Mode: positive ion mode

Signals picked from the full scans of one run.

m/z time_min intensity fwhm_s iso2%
319.123 2.93 1.2e2 3 -
231.165 3.09 1.4e2 3 -
235.139 3.10 1.8e2 3 -
229.151 3.10 1.3e2 7 -
448.168 3.14 7.9e2 3 -
205.091 3.20 4.3e2 5 -
189.072 3.20 1.7e2 2 -
307.159 3.22 1.8e2 4 -
406.114 3.22 9.3e1 4 -
561.209 3.26 2.8e2 4 -
338.073 3.30 1.8e2 3 -
359.212 3.30 1.6e2 3 -
231.165 3.35 3.8e2 3 -
599.131 3.41 8.4e1 4 -
611.121 3.51 1.5e2 4 -
347.117 3.55 1.1e2 2 -
438.170 3.57 2.7e2 3 -
582.115 3.60 3.0e3 3 7
1161.195 3.60 4.1e2 2 -
563.104 3.60 2.0e2 2 -
580.102 3.60 1.9e2 4 -
436.153 3.60 1.2e2 11 -
1215.111 3.60 1.1e2 2 -
608.065 3.60 9.8e1 3 -
613.096 3.61 1.3e2 4 -
579.103 3.61 1.1e2 3 -
438.167 3.64 3.0e2 3 -
177.055 3.65 9.9e1 3 -
452.148 3.68 1.2e2 3 -
293.106 3.68 9.9e1 2 -
773.152 3.70 8.4e1 4 -
401.143 3.71 8.9e1 3 -
581.110 3.72 1.4e3 3 -
743.151 3.72 9.3e1 3 -
595.127 3.77 1.8e2 4 -
408.163 3.77 1.4e2 4 -
265.148 3.78 1.2e2 3 -
452.146 3.78 9.9e1 3 -
582.115 3.80 4.8e3 6 9
1161.196 3.80 4.6e2 6 27
